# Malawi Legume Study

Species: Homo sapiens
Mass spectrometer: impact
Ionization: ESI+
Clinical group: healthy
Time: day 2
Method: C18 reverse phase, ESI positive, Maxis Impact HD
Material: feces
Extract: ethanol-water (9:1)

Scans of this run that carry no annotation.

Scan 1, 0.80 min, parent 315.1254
105.036[0.09]
113.070[0.07]
149.060[1.00]
150.063[0.06]
153.058[0.35]
167.123[0.07]
184.043[0.07]
195.063[0.14]
196.069[0.10]
267.162[0.07]

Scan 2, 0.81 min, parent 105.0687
79.057[0.06]
103.055[0.15]
105.068[1.00]

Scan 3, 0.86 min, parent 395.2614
108.039[0.07]
209.125[1.00]
210.130[0.07]
267.082[0.06]
311.163[0.07]
353.147[0.06]
375.213[0.07]
377.156[0.10]
377.317[0.07]
393.219[0.08]

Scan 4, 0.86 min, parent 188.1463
86.095[0.34]
128.106[0.60]
131.112[0.05]
145.133[1.00]
146.137[0.06]
147.113[0.05]
163.939[0.05]
169.135[0.12]
170.064[0.05]
188.148[0.06]

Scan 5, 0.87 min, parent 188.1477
86.096[0.33]
87.099[0.07]
128.107[0.64]
129.106[0.11]
145.132[1.00]
146.134[0.12]
169.133[0.12]
170.062[0.17]
181.951[0.07]
188.148[0.20]

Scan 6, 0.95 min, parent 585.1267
138.065[0.12]
193.018[0.41]
211.025[0.25]
239.025[0.18]
257.033[0.19]
299.052[0.12]
302.082[0.13]
357.065[0.14]
403.070[1.00]
421.081[0.16]

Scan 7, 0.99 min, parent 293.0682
121.065[0.31]
132.060[0.14]
138.024[0.34]
139.034[0.18]
147.029[0.16]
166.090[0.17]
202.039[1.00]
211.044[0.25]
229.041[0.17]
243.049[0.23]

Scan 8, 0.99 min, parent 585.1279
193.017[0.36]
211.028[0.67]
239.021[0.15]
257.031[0.29]
267.166[0.11]
275.045[0.16]
312.035[0.12]
357.056[0.30]
403.067[1.00]
558.009[0.17]

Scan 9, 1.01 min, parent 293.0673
129.022[0.12]
138.028[0.36]
146.072[0.15]
156.009[0.13]
202.040[1.00]
211.033[0.21]
225.032[0.14]
243.042[0.16]
276.134[0.15]
277.115[0.20]

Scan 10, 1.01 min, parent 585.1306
164.938[0.13]
193.018[0.37]
211.028[0.25]
249.035[0.13]
268.169[0.15]
312.044[0.14]
403.068[1.00]
405.080[0.13]
421.081[0.15]
558.021[0.13]

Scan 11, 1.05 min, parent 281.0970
131.064[0.14]
136.063[1.00]
137.063[0.12]
162.042[0.62]
167.085[0.12]
235.104[0.21]
257.146[0.16]
263.102[0.12]
279.129[0.12]
281.099[0.61]

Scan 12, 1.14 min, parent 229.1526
86.095[0.50]
115.074[0.09]
116.070[1.00]
117.079[0.08]
159.038[0.08]
187.008[0.08]
195.187[0.09]
205.012[0.07]
211.101[0.16]
224.949[0.07]

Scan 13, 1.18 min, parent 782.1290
144.080[0.84]
145.084[0.09]
161.108[1.00]
162.110[0.11]
622.026[0.23]

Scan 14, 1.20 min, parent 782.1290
144.080[1.00]
145.083[0.11]
161.108[0.85]
162.111[0.09]
622.029[0.17]
623.028[0.04]

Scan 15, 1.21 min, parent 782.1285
144.080[0.89]
145.083[0.10]
161.108[1.00]
162.109[0.10]
622.028[0.24]

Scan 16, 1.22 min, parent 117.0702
90.938[0.31]
97.006[0.34]
105.930[0.27]
117.070[1.00]

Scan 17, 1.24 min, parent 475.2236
144.080[1.00]
145.086[0.19]
161.109[0.82]
162.108[0.18]
228.123[0.05]
255.058[0.05]
272.171[0.05]
313.107[0.06]
317.056[0.05]
461.200[0.05]

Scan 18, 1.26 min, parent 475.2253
144.080[1.00]
145.083[0.11]
161.109[0.30]
162.108[0.07]
258.024[0.06]
272.119[0.06]
274.996[0.06]
317.122[0.05]
390.208[0.06]
397.083[0.06]

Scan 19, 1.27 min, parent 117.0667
76.923[0.17]
89.036[0.13]
94.943[0.12]
115.052[0.34]
117.067[1.00]

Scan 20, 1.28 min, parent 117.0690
88.077[0.08]
100.112[0.10]
115.051[0.07]
117.067[1.00]

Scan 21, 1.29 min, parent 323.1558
144.081[1.00]
145.087[0.33]
146.090[0.06]
161.108[0.45]
176.997[0.08]
211.127[0.06]
238.992[0.06]
276.132[0.07]
305.144[0.08]
323.159[0.08]

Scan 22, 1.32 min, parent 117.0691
103.996[0.17]
114.035[0.12]
117.069[1.00]

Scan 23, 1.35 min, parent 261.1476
84.049[0.05]
130.048[0.05]
132.101[0.09]
144.080[1.00]
145.086[0.14]
161.108[0.50]
172.060[0.05]
218.081[0.06]
241.153[0.04]
243.140[0.05]

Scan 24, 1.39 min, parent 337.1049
86.096[0.02]
100.073[0.02]
128.073[0.02]
150.126[0.02]
227.021[0.02]
245.112[0.02]
312.047[0.02]
312.984[0.02]
314.186[0.02]
337.104[1.00]

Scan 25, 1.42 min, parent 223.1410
84.960[0.06]
116.068[0.07]
121.066[0.05]
165.063[1.00]
166.068[0.10]
178.199[0.05]
204.084[0.05]
205.043[0.06]
213.046[0.05]
223.139[0.24]

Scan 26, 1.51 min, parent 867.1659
264.018[0.25]
282.029[0.62]
300.039[0.09]
453.061[1.00]
454.066[0.22]
455.063[0.06]
471.070[0.38]
472.074[0.11]
660.112[0.31]
661.115[0.09]

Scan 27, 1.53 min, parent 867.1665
246.007[0.08]
264.018[0.20]
282.029[0.46]
300.038[0.06]
453.061[1.00]
454.064[0.20]
471.070[0.42]
472.075[0.10]
660.116[0.30]
661.118[0.11]

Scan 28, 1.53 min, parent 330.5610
149.059[0.15]
162.054[1.00]
190.048[0.20]
208.057[0.25]
220.028[0.10]
238.039[0.10]
256.047[0.13]
264.020[0.10]
282.027[0.46]
300.043[0.15]

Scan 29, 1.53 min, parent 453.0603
162.053[0.23]
210.047[0.19]
238.043[0.22]
254.037[0.14]
256.048[0.19]
264.019[0.37]
282.028[1.00]
283.032[0.15]
300.035[0.17]
453.062[0.92]

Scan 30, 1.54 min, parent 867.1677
246.005[0.09]
264.018[0.24]
282.029[0.49]
300.038[0.09]
453.061[1.00]
454.062[0.18]
471.070[0.58]
472.075[0.12]
660.113[0.34]
661.114[0.09]

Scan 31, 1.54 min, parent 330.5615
162.055[1.00]
163.059[0.11]
190.049[0.16]
208.059[0.26]
220.028[0.10]
238.038[0.10]
256.049[0.15]
264.015[0.10]
282.028[0.55]
300.038[0.18]

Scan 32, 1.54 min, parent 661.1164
162.056[0.08]
208.061[0.08]
256.052[0.06]
264.018[0.17]
282.028[0.45]
283.026[0.06]
300.039[0.11]
453.062[1.00]
454.064[0.18]
471.074[0.33]

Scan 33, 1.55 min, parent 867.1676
264.019[0.17]
282.028[0.43]
300.040[0.07]
453.060[1.00]
454.063[0.27]
455.066[0.07]
471.070[0.42]
472.074[0.11]
660.113[0.52]
661.116[0.14]

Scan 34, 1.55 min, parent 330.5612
149.061[0.12]
162.054[1.00]
190.050[0.19]
208.061[0.31]
220.030[0.09]
238.035[0.10]
256.051[0.16]
282.028[0.42]
283.029[0.11]
300.038[0.11]

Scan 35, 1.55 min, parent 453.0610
228.052[0.16]
230.041[0.17]
238.035[0.18]
246.011[0.22]
256.050[0.27]
264.020[0.30]
282.029[0.80]
283.028[0.22]
300.037[0.29]
453.059[1.00]

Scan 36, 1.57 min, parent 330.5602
149.060[0.11]
162.054[1.00]
163.060[0.08]
190.050[0.21]
208.060[0.49]
238.040[0.14]
256.048[0.13]
264.019[0.18]
282.029[0.55]
300.039[0.15]

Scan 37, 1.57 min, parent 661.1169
162.055[0.09]
208.060[0.09]
256.048[0.07]
264.018[0.19]
282.028[0.53]
300.040[0.12]
453.061[1.00]
454.066[0.16]
471.071[0.38]
472.071[0.10]

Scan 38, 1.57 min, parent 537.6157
162.055[0.79]
163.057[0.15]
190.050[0.17]
208.060[1.00]
209.060[0.11]
264.022[0.11]
282.030[0.39]
331.058[0.15]
453.061[0.60]
471.075[0.25]

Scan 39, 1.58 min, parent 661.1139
202.019[0.12]
208.063[0.16]
264.019[0.24]
282.028[0.63]
283.032[0.12]
300.039[0.12]
453.060[1.00]
454.065[0.15]
471.069[0.50]
472.078[0.15]

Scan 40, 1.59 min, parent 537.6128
162.055[1.00]
190.051[0.20]
208.059[0.61]
209.062[0.13]
264.022[0.13]
282.027[0.34]
331.064[0.14]
453.059[0.52]
454.060[0.13]
471.070[0.26]

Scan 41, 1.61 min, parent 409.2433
110.065[0.04]
153.053[0.05]
162.053[0.05]
195.115[0.07]
215.141[0.17]
300.036[0.08]
312.188[0.16]
363.182[0.04]
364.201[0.04]
409.248[1.00]

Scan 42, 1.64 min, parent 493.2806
100.077[0.10]
212.178[0.11]
213.179[0.10]
239.851[0.10]
270.074[0.09]
287.098[0.20]
391.072[0.12]
444.708[0.09]
476.268[0.10]
493.284[1.00]

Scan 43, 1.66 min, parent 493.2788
229.200[0.11]
238.042[0.11]
282.023[0.10]
287.098[0.14]
288.098[0.17]
298.185[0.12]
321.018[0.09]
371.066[0.09]
403.039[0.09]
493.277[1.00]

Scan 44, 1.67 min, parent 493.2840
155.120[0.09]
188.036[0.09]
218.077[0.08]
223.076[0.14]
270.139[0.09]
282.030[0.10]
287.106[0.12]
464.257[0.11]
487.101[0.10]
493.279[1.00]

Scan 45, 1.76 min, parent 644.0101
230.046[0.04]
234.009[0.04]
334.037[0.03]
475.209[0.04]
515.621[0.03]
538.030[0.04]
561.207[0.04]
602.018[0.05]
641.011[0.10]
644.008[1.00]

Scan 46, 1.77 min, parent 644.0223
182.122[0.16]
371.890[0.13]
437.140[0.16]
477.561[0.13]
513.240[0.14]
556.038[0.23]
602.022[0.36]
610.235[0.14]
641.013[1.00]
641.504[0.17]

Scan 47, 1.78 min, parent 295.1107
102.971[0.06]
136.075[0.13]
150.077[1.00]
176.102[0.07]
190.103[0.05]
206.120[0.06]
261.025[0.06]
278.176[0.05]
286.042[0.05]
295.115[0.17]

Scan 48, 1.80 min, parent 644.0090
183.951[0.03]
208.075[0.03]
309.086[0.03]
381.179[0.03]
394.025[0.04]
569.647[0.03]
602.019[0.10]
636.989[0.03]
641.005[0.07]
644.011[1.00]

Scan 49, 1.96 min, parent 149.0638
77.034[0.43]
84.042[0.72]
85.047[0.55]
97.009[0.53]
104.005[0.85]
105.032[0.40]
122.019[1.00]
129.992[0.45]
131.004[0.45]

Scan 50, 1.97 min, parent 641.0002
477.952[0.29]
533.715[0.32]
582.026[0.34]
602.025[0.84]
602.951[0.30]
603.022[0.29]
622.053[0.38]
637.322[0.30]
639.336[0.40]
641.006[1.00]

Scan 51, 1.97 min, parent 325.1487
137.059[0.21]
143.019[0.11]
166.088[0.10]
179.068[0.20]
180.076[0.11]
181.087[1.00]
181.129[0.13]
280.130[0.12]
307.168[0.15]
316.168[0.12]

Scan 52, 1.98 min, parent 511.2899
126.053[0.12]
171.112[0.10]
270.151[0.09]
283.190[0.09]
313.175[0.10]
401.180[0.09]
435.896[0.11]
437.207[0.14]
494.268[0.16]
511.292[1.00]

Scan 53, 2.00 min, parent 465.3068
100.076[0.11]
182.991[0.08]
197.127[0.07]
330.206[0.07]
332.189[0.08]
339.067[0.09]
355.209[0.10]
443.087[0.08]
463.221[0.08]
465.308[1.00]

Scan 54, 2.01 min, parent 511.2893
136.078[0.07]
263.117[0.06]
398.165[0.06]
423.927[0.07]
437.209[0.10]
438.217[0.10]
483.388[0.06]
494.267[0.09]
503.218[0.06]
511.291[1.00]

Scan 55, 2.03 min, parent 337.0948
100.076[0.16]
143.119[0.22]
149.121[0.12]
202.075[0.20]
206.115[1.00]
217.067[0.14]
244.208[0.15]
318.226[0.12]
319.197[0.33]
320.070[0.14]

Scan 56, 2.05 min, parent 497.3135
103.060[0.07]
155.119[0.08]
203.114[0.07]
204.100[0.09]
277.182[0.08]
377.259[0.09]
378.263[0.08]
495.224[0.10]
495.720[0.11]
497.312[1.00]

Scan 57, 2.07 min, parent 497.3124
129.137[0.05]
147.045[0.06]
204.098[0.05]
214.195[0.04]
303.165[0.05]
362.224[0.05]
377.254[0.14]
378.260[0.08]
495.298[0.05]
497.312[1.00]

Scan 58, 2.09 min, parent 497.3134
129.139[0.06]
147.044[0.02]
148.046[0.03]
205.106[0.02]
206.118[0.03]
303.168[0.05]
362.239[0.03]
377.251[0.14]
495.301[0.02]
497.312[1.00]

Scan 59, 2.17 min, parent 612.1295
220.026[0.10]
230.011[0.07]
238.039[0.12]
248.023[0.21]
266.033[0.49]
267.037[0.08]
421.071[1.00]
422.073[0.16]
439.081[0.33]
440.086[0.11]

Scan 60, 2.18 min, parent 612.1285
202.020[0.10]
238.039[0.09]
248.023[0.27]
266.033[0.64]
284.049[0.08]
421.070[1.00]
422.074[0.20]
423.081[0.07]
439.082[0.42]
440.084[0.09]
